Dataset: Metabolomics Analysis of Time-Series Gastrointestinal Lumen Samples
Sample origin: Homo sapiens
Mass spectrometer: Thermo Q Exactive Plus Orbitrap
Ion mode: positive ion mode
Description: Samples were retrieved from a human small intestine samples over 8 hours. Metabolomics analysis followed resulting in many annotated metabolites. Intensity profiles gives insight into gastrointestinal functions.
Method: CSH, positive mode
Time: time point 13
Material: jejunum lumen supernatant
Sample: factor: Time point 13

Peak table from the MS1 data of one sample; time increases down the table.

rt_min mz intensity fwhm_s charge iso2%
10.30 196.181 1.6e5 10 - -
10.30 723.607 1.4e5 4 1 -
10.31 346.882 1.2e5 5 - -
10.32 352.247 1.5e5 4 - -
10.32 214.064 1.2e5 4 - -
10.33 214.120 1.2e5 5 - -
10.34 546.833 1.5e5 3 - -
10.34 198.197 1.5e5 9 - -
10.40 214.068 2.0e5 3 - -
10.40 378.300 1.3e5 3 - -
10.42 214.034 7.8e5 8 - -
10.42 214.113 2.2e5 6 - -
10.42 213.228 1.7e5 4 - -
10.42 214.064 1.3e5 4 - -
10.43 214.145 6.8e5 2 - -
10.46 214.148 8.4e5 23 - -
10.46 713.615 1.7e5 8 - -
10.46 159.027 1.6e5 14 - -
10.48 142.004 4.1e5 12 - -
10.48 124.087 1.2e5 5 - -
10.49 727.582 3.2e5 8 - -
10.49 196.160 1.8e5 20 - -
10.49 214.055 1.6e5 4 - -
10.49 158.020 1.3e5 4 - -
10.49 214.123 1.3e5 3 - -
10.49 666.838 1.2e5 6 - -
10.50 122.097 1.2e5 3 - -
10.51 321.261 1.2e5 5 - -
10.52 139.124 7.8e5 39 - -
10.52 125.108 6.5e5 86 - -
10.52 214.030 5.5e5 6 - -
10.52 312.255 1.2e5 5 - -
10.52 318.242 4.5e5 96 - -
10.52 728.585 1.9e5 4 - -
10.52 1101.886 1.9e5 7 1 -
10.52 196.181 1.6e5 6 - -
10.52 702.866 1.4e5 12 - -
10.52 409.384 1.3e5 7 - -
10.53 214.144 4.2e5 3 - -
10.53 198.197 1.5e5 4 - -
10.54 214.035 7.4e5 8 - -
10.54 214.114 1.7e5 10 - -
10.54 214.064 1.6e5 5 - -
10.55 196.162 1.4e5 8 - -
10.55 854.831 1.3e5 5 - -
10.55 671.576 1.2e5 5 1 -
10.56 214.030 5.4e5 2 - -
10.56 399.396 1.3e5 7 - -
10.59 214.071 4.1e5 16 - -
10.60 856.779 2.3e5 4 - -
10.60 151.097 1.9e5 50 - -
10.60 385.348 1.7e5 5 1 -
10.60 799.696 1.6e5 4 - -
10.60 214.065 1.6e5 6 - -
10.60 367.337 1.2e5 5 - -
10.61 135.102 6.3e5 51 - -
10.61 214.106 4.8e5 9 - -
10.61 140.998 1.2e5 4 - -
10.61 215.106 1.2e5 8 - -
10.62 842.763 4.0e5 5 1 -
10.62 793.614 3.9e5 5 1 -
10.62 369.352 1.5e5 5 - -
10.62 619.508 1.4e5 6 - -
10.63 772.685 7.8e5 5 1 19
10.63 800.717 4.1e5 5 1 -
10.63 857.781 1.6e5 4 - -
10.63 214.116 1.6e5 9 - -
10.64 227.207 1.3e5 7 - -
10.65 214.035 7.1e5 4 - -
10.65 214.151 5.6e5 7 - -
10.66 142.004 3.6e5 5 - -
10.67 214.113 2.0e5 14 - -
10.67 666.839 1.2e5 8 - -
10.70 214.033 8.0e5 12 - -
10.70 856.779 2.3e5 4 1 -
10.70 779.646 1.5e5 5 - -
10.70 214.068 1.3e5 2 - -
10.70 800.717 3.7e5 5 1 17
10.70 842.764 3.3e5 5 1 -
10.71 725.624 4.7e5 5 1 -
10.71 369.353 4.6e5 5 1 -
10.71 794.616 1.9e5 4 - -
10.72 741.597 1.6e5 5 1 -
10.72 217.099 1.2e5 12 - -
10.73 227.956 1.3e5 7 - -
10.73 198.178 2.3e5 3 - -
10.73 214.064 1.4e5 3 - -
10.73 213.230 1.4e5 4 - -
10.75 354.896 1.7e5 25 - -
10.76 214.057 1.4e5 4 - -
10.76 215.106 1.3e5 3 - -
10.76 214.120 1.2e5 6 - -
10.76 214.110 3.4e5 28 - -
10.76 227.207 1.7e5 4 - -
10.76 196.181 1.7e5 5 - -
10.78 198.197 1.4e5 8 - -
10.78 352.247 1.4e5 5 - -
10.79 211.194 2.3e5 84 - -
10.79 350.255 1.4e5 19 - -
10.79 424.898 2.1e5 13 - -
10.81 237.077 1.8e5 8 - -
10.82 158.020 1.3e5 7 - -
10.82 214.064 1.7e5 9 - -
10.83 804.549 1.5e5 10 - -
10.83 624.850 1.4e5 4 - -
10.85 214.068 2.0e5 4 - -
10.86 281.268 1.6e5 9 - -
10.86 824.773 2.0e5 4 1 -
10.86 164.137 1.5e5 2 - -
10.87 829.728 3.0e5 3 1 -
10.87 480.843 1.4e5 5 - -
10.88 422.328 1.5e5 7 - -
10.90 180.103 1.5e5 6 - -
10.90 729.597 1.5e5 3 - -
10.90 699.607 1.3e5 3 - -
10.91 198.178 2.3e5 2 - -
10.91 196.162 1.4e5 2 - -
10.92 214.151 3.9e5 3 - -
10.92 214.030 6.2e5 8 - -
10.92 217.196 1.4e5 5 - -
10.94 713.623 7.7e5 6 1 18
10.94 214.109 3.1e5 3 - -
10.94 708.668 2.0e5 2 1 -
10.94 687.607 1.8e5 3 1 -
10.94 197.168 1.5e5 7 - -
10.94 128.954 1.4e5 6 - -
10.94 191.180 1.3e5 3 - -
10.94 481.400 1.3e5 2 - -
10.95 180.160 1.2e5 5 - -
10.95 142.004 4.5e5 10 - -
10.95 1378.241 2.7e5 5 1 54
10.95 1352.225 1.9e5 6 1 75
10.95 534.453 1.6e5 11 - -
10.95 159.027 1.5e5 24 - -
10.95 158.020 1.4e5 4 - -
10.96 214.116 1.9e5 6 - -
10.96 395.368 1.3e5 4 - -
10.98 448.352 1.3e5 10 - -
10.98 214.106 4.9e5 22 - -
10.98 196.181 1.7e5 8 - -
10.98 215.106 1.4e5 5 - -
10.99 214.113 2.0e5 10 - -
10.99 369.352 1.8e5 4 - -
10.99 673.592 1.4e5 4 - -
10.99 1338.208 1.2e5 4 1 -
10.99 458.422 1.2e5 6 - -
11.00 195.187 2.0e5 6 - -
11.01 196.181 1.4e5 7 - -
11.03 214.030 5.4e5 4 - -
11.03 173.079 1.7e5 7 - -
11.03 252.047 1.5e5 6 - -
11.04 214.064 1.7e5 3 - -
11.04 342.870 1.3e5 5 - -
11.04 138.092 1.2e5 2 - -
11.04 214.034 8.4e5 9 - -
11.04 430.245 2.2e5 10 - -
11.04 258.151 2.0e5 6 - -
11.04 760.825 1.2e5 3 - -
11.05 682.808 1.2e5 3 - -
11.06 803.546 2.0e5 9 - -
11.06 180.160 1.3e5 3 - -
11.07 214.144 4.6e5 4 - -
11.10 142.004 3.5e5 4 - -
11.10 177.022 1.2e5 3 - -
11.10 139.123 8.3e5 29 1 -
11.10 214.957 1.8e5 10 - -
11.10 196.160 1.5e5 4 - -
11.11 786.842 1.4e5 5 - -
11.12 890.766 5.6e5 5 1 27
11.12 530.863 2.9e5 51 - -
11.13 142.004 4.6e5 2 - -
11.13 200.193 2.1e5 5 - -
11.13 868.831 2.1e5 3 - -
11.13 925.899 1.9e5 5 1 -
11.13 186.222 1.9e5 14 - -
11.13 423.400 1.9e5 4 1 -
11.13 896.851 1.9e5 4 - -
11.13 873.785 1.7e5 6 - -
11.13 141.139 1.3e5 2 - -
11.13 1265.068 1.2e5 4 - -
11.15 198.178 3.0e5 41 - -
11.17 196.181 1.6e5 7 - -
11.17 1366.240 1.2e5 3 - -
11.17 214.147 8.0e5 32 - -
11.17 214.113 2.4e5 4 - -
11.17 727.639 2.0e5 5 - -
11.18 214.145 6.6e5 6 - -
11.20 214.116 2.5e5 6 - -
11.20 466.887 1.7e5 2 - -
11.20 214.068 2.2e5 9 - -
11.21 139.124 7.9e5 14 - -
11.21 196.181 1.6e5 7 - -
11.21 661.592 1.4e5 2 - -
11.22 198.197 1.4e5 29 - -
11.22 214.061 1.3e5 5 - -
11.22 156.139 1.2e5 4 - -
11.23 218.921 3.0e5 202 - -
11.23 227.207 2.0e5 6 - -
11.23 304.262 1.7e5 9 - -
11.23 369.351 1.3e5 3 - -
